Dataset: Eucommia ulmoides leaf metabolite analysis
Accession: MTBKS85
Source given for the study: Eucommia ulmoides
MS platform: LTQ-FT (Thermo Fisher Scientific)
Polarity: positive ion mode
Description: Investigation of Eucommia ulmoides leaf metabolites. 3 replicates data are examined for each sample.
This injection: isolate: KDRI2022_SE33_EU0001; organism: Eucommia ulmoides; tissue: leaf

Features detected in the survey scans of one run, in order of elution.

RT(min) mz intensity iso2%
27.65 765.186 5.0e4 -
27.65 743.168 4.7e4 -
27.65 811.420 4.0e4 -
27.65 743.191 3.2e4 -
27.65 717.276 1.7e4 -
27.69 757.269 2.2e4 -
27.69 891.220 1.4e4 -
27.84 339.108 5.6e4 -
27.84 363.165 1.9e4 -
27.84 385.147 1.8e4 -
27.84 356.134 1.4e4 -
27.87 556.239 7.9e4 -
27.87 503.192 4.8e4 -
27.87 361.090 3.1e4 -
27.87 561.186 1.5e4 -
27.87 561.173 1.4e4 -
27.87 339.100 1.4e4 -
27.89 867.198 1.8e4 -
27.92 339.108 4.4e4 -
27.92 377.042 2.7e4 -
27.92 271.189 1.6e4 -
27.92 370.592 1.5e4 -
27.94 380.032 4.1e4 -
27.94 289.575 1.6e4 -
27.97 289.569 1.6e4 -
28.02 867.215 5.9e4 19
28.02 379.039 2.3e4 -
28.02 434.202 2.1e4 -
28.02 867.165 1.5e4 -
28.02 598.124 1.4e4 -
28.02 311.995 1.3e4 -
28.05 1157.293 2.8e4 22
28.05 370.592 2.6e4 -
28.05 627.156 2.5e4 -
28.05 1174.320 2.5e4 23
28.05 289.569 2.3e4 -
28.05 289.576 2.1e4 -
28.07 464.213 4.8e4 -
28.10 469.168 3.0e4 -
28.10 289.577 1.6e4 -
28.15 786.247 2.5e4 -
28.15 607.166 2.5e4 -
28.15 791.202 1.7e4 -
28.15 563.210 1.4e4 -
28.23 693.254 2.5e4 -
28.26 235.181 6.9e4 -
28.26 271.188 2.7e4 -
28.26 491.166 1.6e4 -
28.29 621.182 4.8e4 -
28.38 743.204 2.1e4 -
28.41 787.279 2.4e4 -
28.44 758.209 3.8e4 -
28.44 782.324 3.4e4 -
28.44 377.042 3.2e4 -
28.44 763.165 3.1e4 -
28.44 415.150 2.0e4 -
28.44 311.995 1.5e4 -
28.44 1010.238 1.4e4 -
28.44 307.994 1.3e4 -
28.50 627.156 1.4e4 -
28.54 810.918 7.9e4 -
28.54 415.150 1.9e4 -
28.54 607.203 1.6e4 -
28.54 295.603 1.5e4 -
28.57 493.226 7.3e4 -
28.57 488.271 6.0e4 -
28.57 567.098 5.2e4 -
28.57 376.035 2.8e4 -
28.57 471.244 2.5e4 -
28.57 741.146 2.1e4 -
28.57 589.080 1.7e4 -
28.57 653.176 1.6e4 -
28.57 451.608 1.4e4 -
28.57 448.218 1.3e4 -
28.61 741.169 1.8e4 -
28.64 235.181 7.0e4 -
28.68 811.228 3.5e4 -
28.68 806.273 3.3e4 -
28.68 492.244 3.1e4 -
28.68 497.200 2.1e4 -
28.71 867.215 3.5e4 -
28.71 789.246 2.6e4 -
28.71 735.139 1.6e4 -
28.75 419.170 4.8e4 -
28.75 581.223 2.7e4 -
28.75 477.151 2.4e4 -
28.75 616.235 1.8e4 -
28.93 488.213 2.0e4 -
28.97 477.151 4.7e4 -
28.97 339.108 2.5e4 -
28.97 455.249 2.5e4 -
28.97 361.090 1.9e4 -
28.97 356.134 1.5e4 -
29.00 347.167 5.3e4 -
29.00 380.032 4.8e4 -
29.00 543.242 3.9e4 -
29.00 782.324 2.8e4 -
29.00 787.279 2.6e4 -
29.00 810.400 2.5e4 -
29.00 379.039 2.5e4 -
29.00 552.208 2.3e4 -
29.00 499.133 1.9e4 -
29.00 538.266 1.6e4 -
29.04 342.212 2.9e4 -
29.04 557.164 2.0e4 -
29.08 503.080 2.0e4 -
29.11 308.001 5.6e4 -
29.11 380.032 5.0e4 -
29.11 799.341 4.8e4 -
29.11 347.159 2.5e4 -
29.11 329.157 2.3e4 -
29.11 271.189 2.1e4 -
29.11 415.150 1.7e4 -
29.11 481.082 1.4e4 -
29.14 359.076 1.9e4 -
29.14 619.140 1.9e4 -
29.18 597.158 7.7e4 53
29.18 1215.266 4.3e4 -
29.18 303.050 2.2e4 -
29.18 597.168 1.5e4 -
29.18 423.126 1.5e4 -
29.18 697.161 1.4e4 -
29.22 598.140 4.4e4 -
29.22 619.118 4.4e4 -
29.22 619.102 4.0e4 -
29.22 616.119 3.8e4 -
29.22 1193.284 3.3e4 -
29.22 298.566 3.0e4 -
29.22 465.103 2.3e4 -
29.22 299.075 2.0e4 -
29.22 298.573 2.0e4 -
29.22 298.576 1.6e4 -
29.22 298.570 1.5e4 -
29.22 309.564 1.5e4 -
29.26 486.291 2.0e4 -
29.30 408.191 1.9e4 -
29.34 1029.246 5.9e4 -
29.34 751.209 1.4e4 -
29.38 867.215 2.3e4 -
29.38 311.995 1.4e4 -
29.41 611.161 6.1e4 -
29.41 633.144 1.5e4 -
29.44 380.032 3.8e4 -
29.44 827.189 3.5e4 -
29.44 1155.278 2.1e4 -
29.44 537.291 1.7e4 -
29.44 488.213 1.7e4 -
29.44 559.273 1.7e4 -
29.49 571.145 6.0e4 -
29.49 829.196 5.6e4 -
29.49 829.224 5.5e4 -
29.49 846.251 3.7e4 -
29.49 846.220 3.5e4 -
29.49 851.175 3.1e4 -
29.49 454.610 2.7e4 -
29.49 851.206 2.6e4 -
29.49 414.620 1.7e4 -
29.49 414.608 1.4e4 -
29.58 467.119 1.3e4 -
29.61 491.246 2.6e4 -
29.61 484.145 1.4e4 -
29.64 640.318 4.4e4 -
29.64 645.273 3.7e4 -
29.64 469.265 3.3e4 -
29.64 486.291 3.0e4 -
29.64 432.186 2.1e4 -
29.64 461.239 1.3e4 -
29.67 437.142 2.6e4 -
29.70 443.190 2.5e4 -
29.70 586.250 2.5e4 -
29.70 787.279 1.7e4 -
29.70 782.324 1.7e4 -
29.70 623.291 1.5e4 -
29.73 432.187 6.0e4 -
29.73 380.032 5.3e4 -
29.73 308.001 5.0e4 -
29.73 309.999 3.4e4 -
29.73 591.205 2.8e4 -
29.73 551.213 1.7e4 -
29.76 729.263 2.5e4 -
29.76 271.189 1.7e4 -
29.76 465.173 1.6e4 -
29.76 423.126 1.4e4 -
29.76 418.171 1.3e4 -
29.81 729.241 3.6e4 -
29.81 730.267 2.0e4 -
29.81 621.216 1.7e4 -
29.84 474.147 5.6e4 -
29.84 926.309 3.7e4 21
29.84 926.345 3.3e4 13
29.84 931.266 3.3e4 -
29.84 931.300 3.3e4 11
29.84 616.261 2.3e4 -
29.84 463.215 1.7e4 -
29.84 538.286 1.5e4 -
29.95 235.181 7.6e4 -
29.95 535.145 2.6e4 -
29.95 741.183 2.0e4 -
29.95 1156.281 1.5e4 -
29.95 811.921 1.4e4 -
